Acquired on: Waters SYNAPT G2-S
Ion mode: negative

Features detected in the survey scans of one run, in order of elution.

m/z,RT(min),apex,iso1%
187.006,2.18,1.5e4,9
415.062,2.18,1.0e4,18
442.973,2.18,6.0e3,24
540.974,2.18,5.8e3,24
208.988,2.18,5.1e3,-
562.956,2.18,3.8e3,22
584.905,2.18,3.6e3,-
373.114,2.20,2.5e4,18
135.044,2.20,5.5e3,11
446.075,2.20,4.7e3,-
271.990,2.21,1.6e4,-
391.081,2.21,6.0e3,18
296.947,2.21,4.3e3,15
179.034,2.21,3.7e3,-
557.096,2.21,3.6e3,33
378.941,2.21,3.4e3,19
696.009,2.23,4.6e3,30
490.044,2.23,3.7e3,-
551.119,2.23,3.3e3,18
473.135,2.25,2.8e4,21
512.027,2.25,2.4e4,18
270.010,2.25,5.3e3,-
657.101,2.25,5.2e3,27
679.082,2.25,4.2e3,-
631.978,2.25,4.2e3,26
632.010,2.25,3.5e3,34
447.997,2.27,1.0e4,14
311.136,2.27,7.4e3,14
279.062,2.27,4.7e3,-
303.120,2.27,4.5e3,19
262.986,2.27,4.2e3,-
400.923,2.28,3.8e3,-
381.013,2.30,6.1e3,18
188.092,2.30,4.0e3,-
532.069,2.30,3.4e3,-
365.017,2.32,4.4e3,-
343.036,2.32,3.6e3,-
237.091,2.32,3.5e3,-
277.038,2.33,1.4e4,13
147.065,2.33,5.2e3,12
385.063,2.35,9.7e3,19
191.046,2.35,8.8e3,10
233.102,2.35,7.2e3,11
138.030,2.35,6.3e3,-
387.093,2.35,4.1e3,15
363.081,2.37,2.0e4,14
300.986,2.37,1.2e4,9
217.025,2.37,4.8e3,-
142.050,2.40,6.6e3,-
188.001,2.40,4.5e3,-
339.069,2.40,3.7e3,-
254.981,2.40,3.4e3,-
380.113,2.40,3.3e3,-
218.012,2.41,7.9e3,-
262.000,2.41,3.8e3,-
370.069,2.43,1.7e4,17
194.979,2.43,1.5e4,6
301.056,2.43,6.8e3,17
213.033,2.43,4.4e3,-
609.972,2.43,3.7e3,26
263.067,2.43,3.4e3,-
446.055,2.45,2.1e4,16
468.037,2.45,1.3e4,18
490.020,2.45,9.4e3,18
314.099,2.45,6.2e3,16
253.039,2.45,5.7e3,9
299.041,2.45,4.3e3,-
244.082,2.47,1.5e4,13
296.084,2.47,4.6e3,-
139.039,2.47,4.0e3,-
305.052,2.48,1.6e4,11
144.066,2.50,7.5e3,9
137.035,2.50,6.2e3,-
367.051,2.50,4.5e3,-
264.016,2.50,3.6e3,-
146.081,2.52,5.5e3,-
308.043,2.53,1.3e4,10
170.081,2.53,8.4e3,10
362.109,2.53,3.7e3,16
292.990,2.55,8.0e3,16
289.997,2.62,4.1e3,15
268.049,2.64,2.8e4,9
218.012,2.64,1.3e4,10
263.023,2.64,1.1e4,-
305.045,2.64,1.0e4,12
224.059,2.64,9.2e3,9
188.001,2.64,5.9e3,-
282.956,2.64,5.0e3,-
402.906,2.64,3.9e3,12
302.034,2.64,3.8e3,-
448.018,2.64,3.6e3,24
161.045,2.65,1.4e4,8
257.015,2.67,5.0e3,-
197.045,2.67,4.7e3,13
319.060,2.69,7.2e3,13
653.157,2.69,3.6e3,28
369.065,2.71,5.7e3,-
280.994,2.71,4.7e3,-
245.114,2.71,4.7e3,-
297.026,2.71,3.3e3,-
232.976,2.73,2.5e4,9
208.975,2.73,1.7e4,8
153.018,2.73,9.6e3,9
177.076,2.73,5.5e3,11
250.075,2.73,3.6e3,-
312.072,2.73,3.3e3,22
181.053,2.73,3.3e3,-
227.997,2.75,5.3e3,-
246.098,2.77,4.1e3,-
311.122,2.79,2.0e4,14
173.092,2.79,1.7e4,10
245.990,2.79,9.5e3,-
382.160,2.79,6.2e3,20
260.873,2.79,5.9e3,-
431.073,2.79,4.2e3,-
190.017,2.79,3.9e3,-
335.053,2.80,1.5e4,13
358.842,2.80,7.2e3,-
167.034,2.82,2.0e4,9
202.018,2.82,1.1e4,9
478.793,2.84,4.7e3,-
196.024,2.84,4.6e3,-
288.018,2.85,5.0e3,16
213.040,2.85,4.1e3,15
336.860,2.85,3.5e3,-
263.023,2.87,1.8e4,-
275.059,2.87,7.1e3,15
322.951,2.87,6.1e3,-
123.044,2.87,4.0e3,-
216.909,2.89,2.3e4,-
197.807,2.89,3.9e3,-
125.023,2.91,5.7e3,-
214.072,2.91,5.2e3,18
456.809,2.91,4.7e3,-
252.135,2.91,3.8e3,19
195.810,2.91,3.3e3,-
598.743,2.91,3.3e3,-
280.941,2.94,4.6e3,-
340.068,2.94,3.5e3,23
277.039,2.94,3.4e3,-
263.077,2.96,1.8e4,12
324.094,2.96,1.6e4,15
235.082,2.96,6.7e3,12
444.044,2.96,6.2e3,10
264.054,2.99,6.2e3,-
181.053,2.99,4.2e3,-
271.010,3.03,5.8e3,13
206.049,3.03,4.6e3,-
437.040,3.03,4.2e3,24
216.033,3.03,3.7e3,-
451.140,3.03,3.3e3,27
445.068,3.04,2.9e4,21
151.025,3.04,2.5e4,8
289.141,3.04,1.8e4,14
589.128,3.04,6.2e3,30
709.079,3.04,5.7e3,22
382.994,3.04,4.2e3,26
205.017,3.04,4.2e3,-
463.105,3.04,3.9e3,23
522.970,3.07,1.7e4,14
365.136,3.07,8.0e3,21
544.952,3.07,5.8e3,14
642.920,3.07,5.7e3,12
267.074,3.09,4.5e3,-
230.012,3.09,3.2e3,-
248.005,3.11,7.9e3,-
262.987,3.11,3.3e3,14
167.046,3.12,1.1e4,9
123.055,3.12,8.8e3,8
250.984,3.12,4.8e3,-
417.116,3.12,3.6e3,12
286.996,3.14,9.5e3,11
208.958,3.16,1.2e4,7
286.057,3.19,1.4e4,15
406.007,3.19,1.4e4,10
283.043,3.21,5.1e3,9
295.050,3.23,3.7e3,14
445.058,3.24,4.7e3,-
535.173,3.24,4.1e3,33
348.088,3.26,2.3e4,14
221.012,3.26,2.0e4,11
428.045,3.26,1.2e4,-
446.056,3.26,7.2e3,24
492.131,3.26,4.5e3,25
175.025,3.26,3.5e3,-
450.081,3.28,3.1e4,17
220.958,3.28,2.3e4,7
570.031,3.28,7.6e3,20
592.015,3.28,7.3e3,24
148.040,3.28,4.2e3,-
559.138,3.28,3.8e3,23
494.046,3.28,3.3e3,23
352.113,3.29,1.9e4,21
472.064,3.29,1.4e4,18
343.104,3.29,1.0e4,18
256.032,3.29,8.6e3,11
312.121,3.29,7.7e3,15
430.055,3.29,4.0e3,27
711.965,3.29,3.6e3,23
332.973,3.31,2.7e4,10
